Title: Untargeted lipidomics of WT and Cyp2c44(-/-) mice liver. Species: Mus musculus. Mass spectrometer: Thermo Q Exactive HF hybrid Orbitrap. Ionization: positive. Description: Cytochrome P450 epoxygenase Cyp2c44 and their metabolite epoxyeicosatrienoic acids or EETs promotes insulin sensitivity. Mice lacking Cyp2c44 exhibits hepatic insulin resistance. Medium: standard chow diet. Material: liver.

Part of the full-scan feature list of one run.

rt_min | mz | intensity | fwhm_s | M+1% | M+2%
9.05 | 548.5389 | 7.9e6 | 4 | 44 | -
9.05 | 605.5841 | 7.0e6 | 4 | - | -
9.05 | 555.4767 | 3.4e6 | 4 | 39 | -
9.05 | 574.5552 | 2.1e6 | 4 | 39 | -
9.05 | 671.5600 | 2.0e6 | 4 | 54 | -
9.05 | 1442.3990 | 1.8e6 | 3 | 126 | -
9.05 | 537.4658 | 1.3e6 | 5 | - | -
9.06 | 678.5679 | 5.6e6 | 4 | 41 | -
9.06 | 756.6350 | 5.5e6 | 5 | 52 | 13
9.06 | 808.6667 | 5.0e6 | 7 | 64 | -
9.06 | 734.7394 | 2.8e6 | 4 | 55 | -
9.06 | 1130.2934 | 2.6e6 | 3 | 102 | -
9.06 | 572.5252 | 2.5e6 | 4 | 37 | -
9.06 | 854.6618 | 2.5e6 | 7 | 44 | -
9.06 | 589.5184 | 2.2e6 | 4 | 39 | -
9.06 | 722.5931 | 2.1e6 | 7 | 51 | -
9.06 | 944.7562 | 2.0e6 | 5 | 72 | -
9.06 | 563.5026 | 1.9e6 | 4 | - | -
9.06 | 1046.7879 | 1.9e6 | 8 | 62 | -
9.06 | 325.2734 | 1.7e6 | 4 | - | -
9.06 | 299.2580 | 1.5e6 | 4 | - | -
9.06 | 832.6612 | 1.2e6 | 3 | - | -
9.07 | 798.6008 | 1.0e7 | 9 | 52 | -
9.07 | 696.5775 | 6.7e6 | 5 | 50 | 21
9.07 | 746.6066 | 6.2e6 | 5 | 46 | -
9.07 | 704.5832 | 4.9e6 | 4 | 56 | 29
9.07 | 834.6797 | 4.1e6 | 6 | 59 | 22
9.07 | 734.5705 | 3.6e6 | 6 | - | -
9.07 | 794.6442 | 3.1e6 | 6 | 51 | -
9.07 | 652.5518 | 2.9e6 | 7 | 62 | -
9.07 | 792.5549 | 2.8e6 | 9 | - | -
9.07 | 666.5657 | 2.5e6 | 5 | 55 | -
9.07 | 567.4761 | 2.2e6 | 6 | 35 | -
9.07 | 765.5258 | 2.0e6 | 8 | - | -
9.07 | 200.1640 | 1.5e6 | 4 | - | -
9.07 | 369.3511 | 1.3e6 | 10 | - | -
9.07 | 584.5013 | 1.2e6 | 4 | - | -
9.07 | 978.7742 | 1.2e6 | 12 | - | -
9.07 | 200.1699 | 1.2e6 | 3 | - | -
9.07 | 736.6111 | 1.1e6 | 5 | - | -
9.09 | 892.6793 | 1.0e7 | 4 | 51 | 19
9.09 | 267.2105 | 6.6e6 | 9 | 22 | -
9.09 | 834.6013 | 4.5e6 | 10 | 53 | -
9.09 | 327.2891 | 1.5e6 | 5 | - | -
9.09 | 618.5464 | 1.2e6 | 4 | - | -
9.09 | 984.7474 | 1.0e6 | 8 | 70 | -
9.09 | 766.5388 | 1.0e6 | 6 | - | -
9.10 | 806.5693 | 5.8e6 | 11 | 58 | -
9.10 | 672.5926 | 3.7e6 | 4 | 59 | -
9.10 | 1043.7804 | 3.6e6 | 4 | 62 | -
9.10 | 848.6176 | 3.5e6 | 4 | 52 | 22
9.10 | 718.5991 | 3.4e6 | 7 | - | -
9.10 | 710.5969 | 1.5e6 | 5 | 47 | -
9.10 | 540.5339 | 1.4e6 | 4 | - | -
9.10 | 946.7686 | 1.4e6 | 6 | - | -
9.10 | 1069.7921 | 1.3e6 | 4 | 82 | -
9.10 | 1208.8070 | 1.1e6 | 4 | 64 | -
9.10 | 549.4647 | 1.1e6 | 7 | - | -
9.11 | 632.5993 | 6.8e6 | 4 | 49 | -
9.11 | 676.5878 | 4.3e6 | 4 | - | -
9.11 | 972.7355 | 3.8e6 | 4 | - | -
9.11 | 764.5234 | 3.6e6 | 8 | - | -
9.11 | 803.6675 | 3.1e6 | 4 | 47 | -
9.11 | 920.7554 | 3.0e6 | 6 | 62 | -
9.11 | 728.5839 | 2.9e6 | 4 | - | -
9.11 | 770.6445 | 2.5e6 | 5 | 63 | -
9.11 | 1203.0253 | 2.0e6 | 3 | 67 | -
9.11 | 694.7066 | 1.9e6 | 4 | 61 | -
9.11 | 986.7664 | 1.7e6 | 7 | 47 | -
9.11 | 724.6115 | 1.7e6 | 6 | - | -
9.11 | 796.6685 | 1.5e6 | 3 | - | -
9.11 | 926.7460 | 1.4e6 | 9 | 57 | -
9.11 | 809.6241 | 1.2e6 | 4 | - | -
9.12 | 606.5820 | 9.9e6 | 4 | 43 | -
9.12 | 664.6968 | 9.5e6 | 4 | 50 | -
9.12 | 684.5565 | 8.5e6 | 4 | 48 | -
9.12 | 744.6271 | 7.9e6 | 4 | 51 | -
9.12 | 692.5820 | 6.6e6 | 4 | 52 | -
9.12 | 1308.1098 | 6.5e6 | 3 | - | -
9.12 | 568.5657 | 6.3e6 | 4 | 40 | -
9.12 | 904.7603 | 6.1e6 | 5 | 57 | -
9.12 | 1307.1072 | 4.6e6 | 3 | - | -
9.12 | 361.2734 | 4.5e6 | 3 | - | -
9.12 | 202.2161 | 4.1e6 | 8 | - | -
9.12 | 1517.4180 | 4.1e6 | 3 | 136 | -
9.12 | 700.5896 | 3.4e6 | 5 | 46 | -
9.12 | 620.5617 | 2.9e6 | 3 | - | -
9.12 | 287.2365 | 2.8e6 | 3 | - | -
9.12 | 792.7823 | 2.7e6 | 3 | 46 | -
9.12 | 930.7775 | 2.7e6 | 5 | 51 | -
9.12 | 629.5521 | 2.6e6 | 7 | - | -
9.12 | 952.7590 | 2.5e6 | 9 | 62 | -
9.12 | 719.6116 | 2.4e6 | 3 | - | -
9.12 | 738.6247 | 2.0e6 | 4 | - | -
9.12 | 902.7017 | 1.5e6 | 3 | - | -
9.12 | 878.7427 | 1.5e6 | 4 | 71 | -
9.12 | 588.5711 | 1.2e6 | 3 | - | -
9.12 | 204.1580 | 1.1e6 | 3 | - | -
9.13 | 1257.0919 | 1.0e7 | 3 | 100 | -
9.13 | 580.5669 | 8.7e6 | 3 | 38 | -
